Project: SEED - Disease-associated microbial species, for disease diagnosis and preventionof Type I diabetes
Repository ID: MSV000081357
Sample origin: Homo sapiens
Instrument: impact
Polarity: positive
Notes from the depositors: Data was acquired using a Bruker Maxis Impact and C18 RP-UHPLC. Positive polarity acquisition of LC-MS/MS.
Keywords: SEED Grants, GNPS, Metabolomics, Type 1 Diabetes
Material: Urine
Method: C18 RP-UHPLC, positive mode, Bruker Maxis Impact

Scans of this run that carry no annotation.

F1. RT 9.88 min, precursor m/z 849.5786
mass 337.114, relInt 15
mass 338.116, relInt 4
mass 814.574, relInt 4
mass 815.080, relInt 4
mass 815.582, relInt 100
mass 816.084, relInt 98
mass 816.585, relInt 55
mass 817.087, relInt 22
mass 817.584, relInt 7
mass 845.606, relInt 5

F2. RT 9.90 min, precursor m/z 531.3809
mass 90.978, relInt 6
mass 144.069, relInt 4
mass 158.969, relInt 11
mass 223.139, relInt 5
mass 226.958, relInt 4
mass 375.291, relInt 4
mass 417.304, relInt 3
mass 528.417, relInt 3
mass 529.399, relInt 6
mass 531.382, relInt 100

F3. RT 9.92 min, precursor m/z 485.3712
mass 90.976, relInt 9
mass 158.967, relInt 9
mass 201.095, relInt 73
mass 202.098, relInt 9
mass 216.929, relInt 5
mass 226.954, relInt 5
mass 483.301, relInt 5
mass 485.371, relInt 100

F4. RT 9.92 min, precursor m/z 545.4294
mass 261.153, relInt 100
mass 262.156, relInt 17
mass 337.114, relInt 3
mass 543.414, relInt 4
mass 543.538, relInt 5
mass 545.429, relInt 64

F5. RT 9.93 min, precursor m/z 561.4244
mass 90.980, relInt 2
mass 158.970, relInt 1
mass 218.929, relInt 1
mass 226.956, relInt 2
mass 275.132, relInt 6
mass 275.171, relInt 2
mass 277.147, relInt 2
mass 559.414, relInt 7
mass 559.534, relInt 3
mass 561.426, relInt 100

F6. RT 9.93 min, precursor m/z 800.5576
mass 337.114, relInt 5
mass 389.262, relInt 1
mass 485.369, relInt 3
mass 505.347, relInt 1
mass 737.514, relInt 2
mass 777.549, relInt 2
mass 797.574, relInt 4
mass 798.562, relInt 1
mass 798.619, relInt 2
mass 800.558, relInt 100

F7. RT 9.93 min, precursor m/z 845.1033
mass 815.580, relInt 12
mass 816.084, relInt 8
mass 816.583, relInt 4
mass 841.604, relInt 14
mass 841.939, relInt 20
mass 842.272, relInt 14
mass 842.608, relInt 10
mass 842.942, relInt 3
mass 843.589, relInt 3
mass 845.105, relInt 100

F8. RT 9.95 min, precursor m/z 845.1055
mass 815.582, relInt 4
mass 816.083, relInt 3
mass 816.586, relInt 1
mass 841.602, relInt 6
mass 841.940, relInt 10
mass 842.273, relInt 10
mass 842.607, relInt 5
mass 842.948, relInt 2
mass 843.596, relInt 3
mass 845.106, relInt 100

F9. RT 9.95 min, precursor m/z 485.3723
mass 90.979, relInt 7
mass 158.969, relInt 11
mass 201.095, relInt 49
mass 202.101, relInt 13
mass 216.928, relInt 7
mass 452.406, relInt 7
mass 483.378, relInt 6
mass 483.443, relInt 7
mass 485.372, relInt 100

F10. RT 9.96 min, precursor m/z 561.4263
mass 158.968, relInt 2
mass 218.926, relInt 1
mass 226.956, relInt 1
mass 240.923, relInt 1
mass 275.134, relInt 5
mass 276.143, relInt 1
mass 447.304, relInt 1
mass 559.409, relInt 8
mass 559.530, relInt 2
mass 561.427, relInt 100

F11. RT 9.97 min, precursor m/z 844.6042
mass 505.346, relInt 1
mass 563.392, relInt 1
mass 621.432, relInt 1
mass 815.579, relInt 1
mass 841.602, relInt 3
mass 841.941, relInt 4
mass 842.273, relInt 3
mass 842.611, relInt 3
mass 842.942, relInt 1
mass 844.604, relInt 100

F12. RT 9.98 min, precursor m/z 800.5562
mass 226.957, relInt 7
mass 337.115, relInt 7
mass 338.115, relInt 4
mass 796.571, relInt 5
mass 797.555, relInt 9
mass 797.628, relInt 9
mass 798.548, relInt 6
mass 798.583, relInt 8
mass 798.640, relInt 6
mass 800.555, relInt 100

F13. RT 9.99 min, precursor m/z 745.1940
mass 262.261, relInt 29
mass 263.264, relInt 7
mass 544.527, relInt 11
mass 562.532, relInt 6
mass 725.858, relInt 8
mass 741.601, relInt 17
mass 742.504, relInt 8
mass 742.600, relInt 12
mass 743.540, relInt 11
mass 745.197, relInt 100

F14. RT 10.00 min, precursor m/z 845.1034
mass 447.305, relInt 1
mass 505.348, relInt 1
mass 563.392, relInt 1
mass 621.432, relInt 1
mass 841.599, relInt 2
mass 841.938, relInt 2
mass 842.271, relInt 2
mass 842.608, relInt 1
mass 843.591, relInt 3
mass 845.104, relInt 100

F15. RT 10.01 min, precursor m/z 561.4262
mass 158.967, relInt 4
mass 218.927, relInt 4
mass 226.960, relInt 4
mass 275.131, relInt 4
mass 330.900, relInt 3
mass 380.257, relInt 4
mass 389.258, relInt 4
mass 559.410, relInt 7
mass 559.527, relInt 7
mass 561.424, relInt 100

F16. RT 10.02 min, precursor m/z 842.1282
mass 117.094, relInt 71
mass 175.137, relInt 76
mass 186.130, relInt 71
mass 447.303, relInt 99
mass 505.346, relInt 98
mass 563.389, relInt 91
mass 621.431, relInt 100
mass 679.473, relInt 97
mass 737.519, relInt 88
mass 795.559, relInt 59

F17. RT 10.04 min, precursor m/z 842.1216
mass 117.094, relInt 56
mass 186.129, relInt 68
mass 389.260, relInt 58
mass 447.302, relInt 93
mass 505.347, relInt 100
mass 563.391, relInt 92
mass 621.434, relInt 90
mass 679.474, relInt 89
mass 737.519, relInt 64
mass 795.564, relInt 52

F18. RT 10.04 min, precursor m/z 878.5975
mass 844.601, relInt 98
mass 845.103, relInt 100
mass 845.605, relInt 60
mass 846.107, relInt 21
mass 846.606, relInt 6

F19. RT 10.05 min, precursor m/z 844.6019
mass 505.347, relInt 1
mass 563.389, relInt 1
mass 621.434, relInt 1
mass 679.476, relInt 1
mass 841.602, relInt 1
mass 841.935, relInt 1
mass 842.271, relInt 1
mass 842.606, relInt 1
mass 844.602, relInt 100

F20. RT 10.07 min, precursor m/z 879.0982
mass 844.602, relInt 100
mass 845.103, relInt 83
mass 845.606, relInt 46
mass 846.107, relInt 20
mass 846.604, relInt 6

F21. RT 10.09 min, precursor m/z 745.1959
mass 226.958, relInt 3
mass 262.262, relInt 4
mass 467.319, relInt 3
mass 725.521, relInt 2
mass 726.742, relInt 2
mass 741.544, relInt 3
mass 741.591, relInt 3
mass 742.556, relInt 4
mass 743.525, relInt 7
mass 745.198, relInt 100

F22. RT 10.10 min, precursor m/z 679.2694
mass 337.113, relInt 47
mass 338.116, relInt 10
mass 365.145, relInt 100
mass 366.148, relInt 24
mass 676.496, relInt 4
mass 677.507, relInt 6
mass 677.550, relInt 5

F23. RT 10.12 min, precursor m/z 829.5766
mass 216.927, relInt 2
mass 226.957, relInt 3
mass 389.256, relInt 2
mass 563.391, relInt 3
mass 621.433, relInt 2
mass 737.514, relInt 2
mass 803.255, relInt 3
mass 803.579, relInt 2
mass 827.590, relInt 5
mass 829.578, relInt 100

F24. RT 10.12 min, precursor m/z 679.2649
mass 337.114, relInt 43
mass 338.118, relInt 12
mass 365.145, relInt 100
mass 366.148, relInt 28
mass 367.151, relInt 4
mass 676.491, relInt 4
mass 677.509, relInt 7

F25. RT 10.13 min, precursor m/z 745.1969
mass 342.227, relInt 2
mass 438.294, relInt 2
mass 496.344, relInt 1
mass 741.550, relInt 2
mass 741.613, relInt 1
mass 742.531, relInt 3
mass 743.033, relInt 2
mass 743.523, relInt 7
mass 743.572, relInt 6
mass 745.197, relInt 100

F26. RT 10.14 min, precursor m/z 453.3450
mass 184.896, relInt 4
mass 187.041, relInt 100
mass 188.045, relInt 13
mass 189.048, relInt 3
mass 205.053, relInt 3
mass 450.421, relInt 7
mass 451.419, relInt 7
mass 453.344, relInt 22

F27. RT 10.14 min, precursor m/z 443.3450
mass 179.072, relInt 4
mass 315.106, relInt 4
mass 333.119, relInt 4
mass 389.178, relInt 6
mass 441.326, relInt 3
mass 443.346, relInt 100

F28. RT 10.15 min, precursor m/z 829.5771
mass 226.960, relInt 7
mass 365.148, relInt 2
mass 447.312, relInt 2
mass 505.345, relInt 2
mass 803.242, relInt 5
mass 803.579, relInt 5
mass 803.911, relInt 2
mass 826.585, relInt 2
mass 827.595, relInt 7
mass 829.579, relInt 100

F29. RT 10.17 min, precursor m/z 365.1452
mass 90.979, relInt 31
mass 158.969, relInt 27
mass 161.028, relInt 3
mass 226.957, relInt 12
mass 243.107, relInt 7
mass 365.146, relInt 100

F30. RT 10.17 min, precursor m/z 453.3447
mass 187.042, relInt 100
mass 188.046, relInt 15
mass 205.053, relInt 4
mass 450.419, relInt 9
mass 451.431, relInt 4
mass 453.345, relInt 11

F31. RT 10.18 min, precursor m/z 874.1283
mass 389.259, relInt 1
mass 563.388, relInt 1
mass 679.471, relInt 1
mass 737.519, relInt 1
mass 844.608, relInt 2
mass 845.102, relInt 1
mass 845.609, relInt 1
mass 871.648, relInt 1
mass 872.617, relInt 4
mass 874.125, relInt 100

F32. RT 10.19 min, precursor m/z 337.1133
mass 335.193, relInt 17
mass 337.113, relInt 100

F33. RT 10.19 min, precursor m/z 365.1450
mass 90.978, relInt 43
mass 105.037, relInt 4
mass 158.968, relInt 34
mass 163.083, relInt 3
mass 226.958, relInt 9
mass 243.107, relInt 5
mass 363.223, relInt 3
mass 365.145, relInt 100

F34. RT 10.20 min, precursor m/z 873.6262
mass 186.129, relInt 1
mass 447.300, relInt 1
mass 505.347, relInt 1
mass 563.391, relInt 1
mass 621.433, relInt 1
mass 679.479, relInt 1
mass 737.516, relInt 1
mass 873.625, relInt 100

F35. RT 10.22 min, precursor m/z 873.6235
mass 447.304, relInt 1
mass 505.346, relInt 1
mass 563.388, relInt 1
mass 621.428, relInt 1
mass 679.473, relInt 1
mass 737.518, relInt 1
mass 873.623, relInt 100

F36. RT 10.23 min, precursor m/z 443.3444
mass 129.993, relInt 4
mass 259.042, relInt 5
mass 315.097, relInt 2
mass 337.110, relInt 3
mass 389.172, relInt 4
mass 443.345, relInt 100

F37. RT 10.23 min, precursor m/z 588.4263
mass 303.164, relInt 45
mass 305.178, relInt 43
mass 389.258, relInt 98
mass 438.801, relInt 49
mass 447.301, relInt 86
mass 505.345, relInt 100
mass 563.394, relInt 76
mass 585.437, relInt 66
mass 586.430, relInt 46
mass 586.464, relInt 55

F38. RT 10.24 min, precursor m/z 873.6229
mass 447.302, relInt 1
mass 505.346, relInt 1
mass 563.386, relInt 1
mass 621.433, relInt 1
mass 679.474, relInt 1
mass 737.518, relInt 1
mass 873.623, relInt 100

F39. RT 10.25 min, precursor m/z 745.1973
mass 226.955, relInt 2
mass 467.823, relInt 1
mass 496.340, relInt 2
mass 737.530, relInt 1
mass 741.516, relInt 2
mass 741.609, relInt 1
mass 742.556, relInt 1
mass 743.524, relInt 4
mass 743.569, relInt 3
mass 745.197, relInt 100

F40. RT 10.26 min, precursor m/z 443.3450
mass 129.991, relInt 3
mass 226.959, relInt 3
mass 259.040, relInt 6
mass 315.104, relInt 4
mass 333.109, relInt 3
mass 389.180, relInt 5
mass 443.345, relInt 100

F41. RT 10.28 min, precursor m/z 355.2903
mass 90.979, relInt 11
mass 158.970, relInt 3
mass 216.925, relInt 4
mass 353.203, relInt 4
mass 355.291, relInt 100

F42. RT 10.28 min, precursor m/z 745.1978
mass 226.955, relInt 2
mass 438.302, relInt 1
mass 679.472, relInt 1
mass 741.504, relInt 2
mass 741.549, relInt 1
mass 741.758, relInt 2
mass 742.545, relInt 2
mass 742.589, relInt 1
mass 743.530, relInt 3
mass 745.197, relInt 100

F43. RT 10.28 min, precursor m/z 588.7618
mass 305.178, relInt 100
mass 313.206, relInt 32
mass 331.222, relInt 35
mass 389.257, relInt 86
mass 409.279, relInt 45
mass 447.301, relInt 84
mass 467.315, relInt 32
mass 505.344, relInt 82
mass 563.391, relInt 83
mass 585.464, relInt 41

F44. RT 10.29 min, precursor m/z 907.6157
mass 873.623, relInt 100
mass 874.125, relInt 99
mass 874.626, relInt 54
mass 875.129, relInt 25
mass 875.630, relInt 6

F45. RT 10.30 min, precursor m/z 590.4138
mass 305.179, relInt 1
mass 389.259, relInt 1
mass 447.301, relInt 1
mass 587.563, relInt 1
mass 590.413, relInt 100

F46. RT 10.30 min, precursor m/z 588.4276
mass 301.187, relInt 45
mass 305.180, relInt 100
mass 331.220, relInt 26
mass 380.252, relInt 28
mass 389.260, relInt 48
mass 447.301, relInt 46
mass 505.347, relInt 44
mass 563.392, relInt 37
mass 585.454, relInt 37
mass 585.521, relInt 26

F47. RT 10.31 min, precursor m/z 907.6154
mass 873.622, relInt 100
mass 874.124, relInt 99
mass 874.625, relInt 62
mass 875.127, relInt 23
mass 875.628, relInt 7
mass 903.652, relInt 4

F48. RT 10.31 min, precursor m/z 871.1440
mass 186.129, relInt 74
mass 389.258, relInt 73
mass 447.302, relInt 86
mass 505.345, relInt 75
mass 563.386, relInt 82
mass 621.427, relInt 90
mass 679.473, relInt 100
mass 737.518, relInt 78
mass 795.562, relInt 63
mass 853.598, relInt 54

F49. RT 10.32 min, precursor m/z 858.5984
mass 117.092, relInt 2
mass 226.959, relInt 6
mass 389.253, relInt 2
mass 447.299, relInt 3
mass 563.387, relInt 2
mass 621.427, relInt 3
mass 679.472, relInt 3
mass 795.566, relInt 4
mass 855.664, relInt 5
mass 858.599, relInt 100

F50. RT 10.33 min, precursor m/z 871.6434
mass 117.094, relInt 59
mass 175.139, relInt 53
mass 389.259, relInt 77
mass 447.301, relInt 90
mass 505.345, relInt 85
mass 563.386, relInt 100
mass 621.431, relInt 63
mass 679.477, relInt 81
mass 737.515, relInt 70
mass 795.559, relInt 71

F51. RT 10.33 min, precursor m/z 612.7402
mass 317.180, relInt 18
mass 590.079, relInt 51
mass 590.413, relInt 60
mass 590.745, relInt 23
mass 591.086, relInt 9
mass 609.427, relInt 75
mass 609.758, relInt 100
mass 610.094, relInt 54
mass 610.427, relInt 23
mass 610.760, relInt 12

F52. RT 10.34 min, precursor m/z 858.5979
mass 117.094, relInt 5
mass 226.958, relInt 8
mass 389.260, relInt 5
mass 447.299, relInt 3
mass 679.462, relInt 4
mass 795.563, relInt 4
mass 855.600, relInt 5
mass 855.672, relInt 4
mass 856.669, relInt 5
mass 858.599, relInt 100

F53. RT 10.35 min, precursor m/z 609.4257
mass 129.991, relInt 4
mass 158.967, relInt 2
mass 590.080, relInt 12
mass 590.415, relInt 15
mass 590.751, relInt 6
mass 606.475, relInt 5
mass 607.450, relInt 5
mass 607.492, relInt 4
mass 607.537, relInt 3
mass 609.427, relInt 100

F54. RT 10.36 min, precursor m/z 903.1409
mass 226.956, relInt 2
mass 873.621, relInt 50
mass 874.122, relInt 41
mass 874.623, relInt 20
mass 875.123, relInt 6
mass 899.625, relInt 2
mass 900.611, relInt 2
mass 901.639, relInt 8
mass 903.146, relInt 100

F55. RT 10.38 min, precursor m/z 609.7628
mass 117.092, relInt 1
mass 471.360, relInt 1
mass 590.080, relInt 3
mass 590.414, relInt 2
mass 590.747, relInt 2
mass 606.471, relInt 2
mass 607.490, relInt 2
mass 607.541, relInt 2
mass 607.935, relInt 1
mass 609.762, relInt 100

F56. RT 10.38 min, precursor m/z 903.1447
mass 226.958, relInt 2
mass 679.479, relInt 1
mass 873.622, relInt 8
mass 874.127, relInt 8
mass 874.625, relInt 4
mass 875.125, relInt 2
mass 899.665, relInt 1
mass 900.630, relInt 1
mass 901.637, relInt 5
mass 903.146, relInt 100

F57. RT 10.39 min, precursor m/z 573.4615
mass 129.990, relInt 4
mass 216.927, relInt 4
mass 226.958, relInt 4
mass 261.153, relInt 100
mass 262.158, relInt 19
mass 289.188, relInt 9
mass 365.144, relInt 5
mass 570.480, relInt 4
mass 571.452, relInt 5
mass 573.463, relInt 70

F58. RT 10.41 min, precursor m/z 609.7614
mass 389.261, relInt 1
mass 505.345, relInt 1
mass 563.388, relInt 1
mass 590.082, relInt 1
mass 590.412, relInt 1
mass 607.452, relInt 1
mass 607.492, relInt 1
mass 609.761, relInt 100

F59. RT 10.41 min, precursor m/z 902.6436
mass 563.389, relInt 1
mass 621.432, relInt 1
mass 679.478, relInt 1
mass 737.521, relInt 1
mass 873.626, relInt 1
mass 874.126, relInt 1
mass 900.649, relInt 1
mass 902.645, relInt 100

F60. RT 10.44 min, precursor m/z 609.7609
mass 389.258, relInt 1
mass 447.300, relInt 1
mass 609.761, relInt 100

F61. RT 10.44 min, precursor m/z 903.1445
mass 447.304, relInt 1
mass 505.348, relInt 1
mass 563.389, relInt 1
mass 621.432, relInt 1
mass 679.476, relInt 1
mass 901.634, relInt 3
mass 903.146, relInt 100

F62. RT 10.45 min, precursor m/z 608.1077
mass 158.968, relInt 47
mass 226.957, relInt 50
mass 389.257, relInt 79
mass 438.295, relInt 59
mass 447.303, relInt 100
mass 496.344, relInt 39
mass 505.345, relInt 78
mass 563.389, relInt 87
mass 605.467, relInt 82
mass 606.467, relInt 76

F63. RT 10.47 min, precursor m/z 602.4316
mass 315.163, relInt 100
mass 316.167, relInt 26
mass 319.194, relInt 19
mass 343.229, relInt 17
mass 389.258, relInt 13
mass 438.298, relInt 15
mass 447.300, relInt 17
mass 599.437, relInt 69
mass 599.743, relInt 18
mass 600.440, relInt 34

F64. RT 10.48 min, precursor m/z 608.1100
mass 194.085, relInt 47
mass 226.955, relInt 52
mass 389.260, relInt 77
mass 409.274, relInt 34
mass 447.299, relInt 100
mass 496.337, relInt 38
mass 505.345, relInt 96
mass 563.389, relInt 67
mass 605.471, relInt 56
mass 606.471, relInt 38

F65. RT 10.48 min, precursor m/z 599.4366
mass 315.163, relInt 100
mass 316.165, relInt 18
mass 317.176, relInt 11
mass 319.194, relInt 11
mass 343.229, relInt 21
mass 389.258, relInt 11
mass 409.276, relInt 13
mass 438.295, relInt 12
mass 447.298, relInt 11
mass 599.437, relInt 87

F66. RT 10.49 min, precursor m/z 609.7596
mass 389.255, relInt 1
mass 447.299, relInt 1
mass 609.759, relInt 100

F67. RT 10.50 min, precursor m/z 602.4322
mass 315.163, relInt 100
mass 316.166, relInt 22
mass 319.195, relInt 34
mass 343.229, relInt 22
mass 389.260, relInt 28
mass 447.303, relInt 25
mass 599.435, relInt 75
mass 599.742, relInt 28
mass 600.079, relInt 19
mass 600.442, relInt 34

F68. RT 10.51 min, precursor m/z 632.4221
mass 158.967, relInt 8
mass 226.956, relInt 25
mass 317.180, relInt 31
mass 609.426, relInt 90
mass 609.759, relInt 100
mass 610.094, relInt 65
mass 610.427, relInt 36
mass 610.766, relInt 10
mass 629.488, relInt 21
mass 630.485, relInt 11

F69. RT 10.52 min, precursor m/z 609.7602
mass 608.478, relInt 1
mass 608.755, relInt 1
mass 609.088, relInt 1
mass 609.425, relInt 93
mass 609.625, relInt 1
mass 609.760, relInt 100
mass 609.956, relInt 1
mass 610.094, relInt 62

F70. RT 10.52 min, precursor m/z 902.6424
mass 563.389, relInt 1
mass 679.471, relInt 1
mass 737.516, relInt 1
mass 902.642, relInt 100

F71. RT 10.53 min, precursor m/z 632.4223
mass 226.956, relInt 27
mass 317.179, relInt 95
mass 318.182, relInt 17
mass 609.425, relInt 93
mass 609.759, relInt 100
mass 610.095, relInt 65
mass 610.429, relInt 29
mass 629.108, relInt 19
mass 629.488, relInt 37
mass 630.489, relInt 22

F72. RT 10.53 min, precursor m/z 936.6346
mass 902.642, relInt 100
mass 903.143, relInt 98
mass 903.643, relInt 65
mass 904.145, relInt 25
mass 904.647, relInt 10

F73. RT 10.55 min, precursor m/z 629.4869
mass 315.163, relInt 6
mass 317.179, relInt 100
mass 318.183, relInt 20
mass 609.427, relInt 56
mass 609.760, relInt 48
mass 610.097, relInt 27
mass 610.430, relInt 7
mass 626.515, relInt 14
mass 627.471, relInt 11
mass 629.486, relInt 39

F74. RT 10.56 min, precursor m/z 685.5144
mass 399.221, relInt 8
mass 401.240, relInt 100
mass 402.240, relInt 26
mass 403.246, relInt 3
mass 682.477, relInt 3
mass 682.578, relInt 6
mass 683.443, relInt 9
mass 683.497, relInt 18
mass 683.926, relInt 4
mass 685.515, relInt 86

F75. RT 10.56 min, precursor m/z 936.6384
mass 902.643, relInt 100
mass 903.146, relInt 89
mass 903.646, relInt 57
mass 904.150, relInt 27
mass 904.647, relInt 6
mass 932.667, relInt 10
mass 933.167, relInt 8

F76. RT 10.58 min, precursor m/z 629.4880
mass 226.958, relInt 5
mass 317.178, relInt 100
mass 318.183, relInt 23
mass 609.424, relInt 28
mass 609.760, relInt 30
mass 610.095, relInt 18
mass 610.429, relInt 7
mass 626.516, relInt 16
mass 627.476, relInt 6
mass 627.511, relInt 5

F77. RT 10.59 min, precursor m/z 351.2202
mass 80.951, relInt 5
mass 90.980, relInt 5
mass 333.210, relInt 13
mass 349.197, relInt 29
mass 351.221, relInt 100

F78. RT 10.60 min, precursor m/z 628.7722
mass 226.955, relInt 2
mass 317.178, relInt 41
mass 318.182, relInt 6
mass 609.426, relInt 13
mass 609.760, relInt 10
mass 610.098, relInt 5
mass 610.429, relInt 2
mass 625.513, relInt 16
mass 626.516, relInt 9
mass 628.772, relInt 100

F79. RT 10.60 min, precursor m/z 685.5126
mass 399.223, relInt 8
mass 401.237, relInt 100
mass 402.240, relInt 28
mass 403.249, relInt 5
mass 682.578, relInt 8
mass 683.429, relInt 9
mass 683.486, relInt 13
mass 683.546, relInt 11
mass 683.927, relInt 6
mass 685.512, relInt 73

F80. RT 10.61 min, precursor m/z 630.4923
mass 226.956, relInt 4
mass 317.179, relInt 21
mass 318.182, relInt 4
mass 609.423, relInt 8
mass 609.758, relInt 8
mass 610.093, relInt 4
mass 628.100, relInt 7
mass 628.437, relInt 7
mass 628.772, relInt 100

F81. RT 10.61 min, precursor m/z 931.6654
mass 226.957, relInt 2
mass 447.302, relInt 1
mass 902.640, relInt 20
mass 903.147, relInt 18
mass 903.649, relInt 5
mass 904.143, relInt 1
mass 927.638, relInt 2
mass 928.623, relInt 2
mass 929.678, relInt 2
mass 931.662, relInt 100

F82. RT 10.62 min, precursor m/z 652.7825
mass 337.111, relInt 100
mass 338.115, relInt 17
mass 628.773, relInt 17
mass 629.107, relInt 16
mass 629.442, relInt 8
mass 652.781, relInt 9

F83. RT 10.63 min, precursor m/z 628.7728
mass 315.163, relInt 2
mass 317.179, relInt 10
mass 318.183, relInt 2
mass 447.299, relInt 1
mass 609.424, relInt 3
mass 609.757, relInt 2
mass 610.094, relInt 1
mass 625.515, relInt 8
mass 626.520, relInt 5
mass 628.772, relInt 100

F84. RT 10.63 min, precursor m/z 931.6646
mass 447.303, relInt 1
mass 902.644, relInt 8
mass 903.146, relInt 6
mass 903.647, relInt 2
mass 904.145, relInt 1
mass 927.625, relInt 1
mass 928.620, relInt 1
mass 929.641, relInt 1
mass 929.693, relInt 1
mass 931.662, relInt 100

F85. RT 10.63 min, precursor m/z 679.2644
mass 337.111, relInt 45
mass 338.115, relInt 11
mass 365.143, relInt 100
mass 366.148, relInt 21
mass 367.151, relInt 3
mass 677.466, relInt 6
mass 677.501, relInt 6
mass 677.541, relInt 7

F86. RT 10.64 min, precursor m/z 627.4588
mass 158.968, relInt 7
mass 216.927, relInt 9
mass 226.957, relInt 19
mass 315.163, relInt 9
mass 317.179, relInt 91
mass 318.183, relInt 14
mass 447.305, relInt 6
mass 609.424, relInt 11
mass 609.759, relInt 8
mass 625.513, relInt 100

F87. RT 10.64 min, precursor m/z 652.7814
mass 226.956, relInt 4
mass 337.112, relInt 100
mass 338.115, relInt 16
mass 628.772, relInt 35
mass 629.107, relInt 34
mass 629.443, relInt 15
mass 629.775, relInt 6
mass 652.783, relInt 8

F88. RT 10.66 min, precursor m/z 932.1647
mass 226.953, relInt 1
mass 563.386, relInt 1
mass 621.427, relInt 1
mass 679.476, relInt 1
mass 902.645, relInt 2
mass 903.140, relInt 1
mass 903.651, relInt 1
mass 929.668, relInt 1
mass 930.655, relInt 3
mass 932.165, relInt 100

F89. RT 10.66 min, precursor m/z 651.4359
mass 337.112, relInt 100
mass 338.116, relInt 25
mass 339.119, relInt 3
mass 628.773, relInt 52
mass 629.108, relInt 62
mass 629.442, relInt 44
mass 629.777, relInt 16
mass 630.111, relInt 4
mass 649.514, relInt 3

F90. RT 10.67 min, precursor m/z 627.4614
mass 226.956, relInt 13
mass 315.162, relInt 10
mass 317.179, relInt 98
mass 318.182, relInt 18
mass 447.303, relInt 8
mass 505.348, relInt 7
mass 563.387, relInt 8
mass 621.429, relInt 8
mass 625.512, relInt 100
mass 627.469, relInt 17

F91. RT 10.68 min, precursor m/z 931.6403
mass 117.091, relInt 1
mass 563.374, relInt 1
mass 621.417, relInt 1
mass 679.454, relInt 1
mass 737.506, relInt 1
mass 902.621, relInt 1
mass 929.657, relInt 1
mass 931.640, relInt 100

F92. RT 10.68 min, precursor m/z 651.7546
mass 337.103, relInt 100
mass 338.105, relInt 21
mass 339.109, relInt 3
mass 628.757, relInt 85
mass 629.092, relInt 88
mass 629.426, relInt 58
mass 629.760, relInt 25
mass 630.092, relInt 9
mass 648.482, relInt 3

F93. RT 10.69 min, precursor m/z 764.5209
mass 216.920, relInt 5
mass 226.950, relInt 11
mass 699.489, relInt 21
mass 700.494, relInt 4
mass 744.847, relInt 7
mass 745.171, relInt 10
mass 761.510, relInt 5
mass 761.566, relInt 7
mass 762.544, relInt 5
mass 764.523, relInt 100

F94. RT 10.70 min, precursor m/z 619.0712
mass 380.247, relInt 29
mass 389.248, relInt 30
mass 409.264, relInt 37
mass 438.288, relInt 42
mass 447.289, relInt 29
mass 467.307, relInt 34
mass 496.328, relInt 30
mass 540.000, relInt 23
mass 617.471, relInt 39
mass 619.077, relInt 100

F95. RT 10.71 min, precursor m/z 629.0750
mass 317.162, relInt 2
mass 447.277, relInt 1
mass 626.483, relInt 1
mass 629.074, relInt 100

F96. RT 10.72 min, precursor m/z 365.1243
mass 90.974, relInt 39
mass 158.960, relInt 29
mass 161.014, relInt 3
mass 226.943, relInt 9
mass 243.094, relInt 5
mass 365.124, relInt 100

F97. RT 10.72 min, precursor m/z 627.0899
mass 226.945, relInt 23
mass 317.163, relInt 78
mass 318.168, relInt 15
mass 389.238, relInt 27
mass 438.275, relInt 21
mass 447.276, relInt 25
mass 505.318, relInt 24
mass 563.357, relInt 27
mass 621.396, relInt 23
mass 625.481, relInt 100

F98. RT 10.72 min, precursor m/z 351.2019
mass 90.973, relInt 12
mass 333.191, relInt 11
mass 349.182, relInt 31
mass 351.204, relInt 100

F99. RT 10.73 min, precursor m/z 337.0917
mass 335.169, relInt 21
mass 337.092, relInt 100

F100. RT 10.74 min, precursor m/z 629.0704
mass 317.161, relInt 1
mass 621.394, relInt 1
mass 629.070, relInt 100

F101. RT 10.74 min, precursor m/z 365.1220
mass 90.973, relInt 38
mass 105.029, relInt 3
mass 158.959, relInt 21
mass 226.943, relInt 7
mass 243.091, relInt 4
mass 349.193, relInt 2
mass 365.123, relInt 100

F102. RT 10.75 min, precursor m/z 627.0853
mass 226.943, relInt 23
mass 317.160, relInt 31
mass 389.236, relInt 22
mass 409.251, relInt 20
mass 438.270, relInt 19
mass 447.276, relInt 25
mass 467.287, relInt 20
mass 505.316, relInt 27
mass 621.392, relInt 26
mass 625.474, relInt 100

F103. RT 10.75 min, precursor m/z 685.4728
mass 399.198, relInt 16
mass 401.214, relInt 100
mass 402.218, relInt 22
mass 403.227, relInt 19
mass 629.075, relInt 7
mass 682.530, relInt 6
mass 683.459, relInt 25
mass 683.516, relInt 14
mass 683.880, relInt 7
mass 685.473, relInt 83

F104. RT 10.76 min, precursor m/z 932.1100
mass 505.312, relInt 1
mass 563.351, relInt 1
mass 621.390, relInt 1
mass 679.434, relInt 1
mass 930.604, relInt 1
mass 932.109, relInt 100

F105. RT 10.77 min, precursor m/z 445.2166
mass 90.973, relInt 5
mass 177.023, relInt 3
mass 179.063, relInt 5
mass 259.028, relInt 5
mass 315.085, relInt 4
mass 333.096, relInt 3
mass 389.158, relInt 8
mass 443.317, relInt 100
mass 445.217, relInt 20

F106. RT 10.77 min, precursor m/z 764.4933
mass 216.914, relInt 2
mass 226.942, relInt 8
mass 485.263, relInt 2
mass 629.080, relInt 2
mass 699.462, relInt 2
mass 744.819, relInt 2
mass 761.535, relInt 6
mass 761.723, relInt 2
mass 762.529, relInt 3
mass 764.496, relInt 100

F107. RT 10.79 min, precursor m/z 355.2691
mass 80.945, relInt 3
mass 90.974, relInt 11
mass 158.959, relInt 5
mass 355.270, relInt 100

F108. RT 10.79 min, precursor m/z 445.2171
mass 158.957, relInt 3
mass 179.063, relInt 6
mass 259.025, relInt 6
mass 315.087, relInt 6
mass 371.154, relInt 3
mass 389.156, relInt 10
mass 443.319, relInt 100
mass 445.218, relInt 17

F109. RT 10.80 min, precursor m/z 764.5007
mass 216.915, relInt 2
mass 218.914, relInt 2
mass 226.946, relInt 8
mass 409.253, relInt 2
mass 485.273, relInt 3
mass 629.075, relInt 2
mass 761.529, relInt 5
mass 761.741, relInt 2
mass 762.511, relInt 3
mass 764.499, relInt 100

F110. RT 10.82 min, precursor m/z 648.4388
mass 337.103, relInt 70
mass 338.105, relInt 9
mass 628.757, relInt 82
mass 629.092, relInt 70
mass 629.424, relInt 35
mass 629.762, relInt 13
mass 630.095, relInt 4
mass 645.470, relInt 6
mass 646.484, relInt 4
mass 648.438, relInt 100

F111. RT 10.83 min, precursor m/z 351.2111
mass 90.976, relInt 9
mass 333.201, relInt 10
mass 334.204, relInt 8
mass 349.193, relInt 23
mass 351.212, relInt 100

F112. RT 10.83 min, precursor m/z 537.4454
mass 95.086, relInt 4
mass 129.987, relInt 12
mass 158.965, relInt 6
mass 197.973, relInt 4
mass 264.272, relInt 3
mass 265.965, relInt 6
mass 337.106, relInt 4
mass 535.317, relInt 6
mass 535.463, relInt 6
mass 537.445, relInt 100

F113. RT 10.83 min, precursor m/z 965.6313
mass 226.950, relInt 8
mass 931.637, relInt 100
mass 932.137, relInt 98
mass 932.642, relInt 59
mass 933.143, relInt 23
mass 933.643, relInt 3
mass 961.163, relInt 5
mass 961.663, relInt 31
mass 962.160, relInt 19
mass 962.661, relInt 8

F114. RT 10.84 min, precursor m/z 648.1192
mass 226.955, relInt 2
mass 337.111, relInt 38
mass 338.114, relInt 5
mass 628.772, relInt 29
mass 629.106, relInt 27
mass 629.441, relInt 16
mass 629.776, relInt 7
mass 645.471, relInt 3
mass 645.516, relInt 2
mass 648.119, relInt 100

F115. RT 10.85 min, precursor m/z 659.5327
mass 158.967, relInt 4
mass 317.179, relInt 5
mass 321.247, relInt 14
mass 323.259, relInt 11
mass 339.296, relInt 10
mass 373.247, relInt 4
mass 377.276, relInt 4
mass 628.778, relInt 4
mass 657.517, relInt 17
mass 659.531, relInt 100

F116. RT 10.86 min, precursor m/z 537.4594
mass 90.978, relInt 4
mass 129.990, relInt 9
mass 158.965, relInt 7
mass 197.979, relInt 5
mass 226.958, relInt 4
mass 264.273, relInt 14
mass 265.966, relInt 6
mass 282.284, relInt 4
mass 534.482, relInt 5
mass 537.457, relInt 100

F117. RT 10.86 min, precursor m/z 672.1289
mass 226.957, relInt 13
mass 385.243, relInt 25
mass 628.768, relInt 15
mass 629.104, relInt 14
mass 648.120, relInt 97
mass 648.454, relInt 100
mass 648.787, relInt 50
mass 649.123, relInt 18
mass 669.514, relInt 12
mass 672.127, relInt 35

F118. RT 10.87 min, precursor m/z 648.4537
mass 337.110, relInt 18
mass 338.114, relInt 3
mass 409.272, relInt 1
mass 628.771, relInt 9
mass 629.106, relInt 8
mass 629.441, relInt 3
mass 629.769, relInt 2
mass 645.509, relInt 1
mass 646.522, relInt 1
mass 648.453, relInt 100
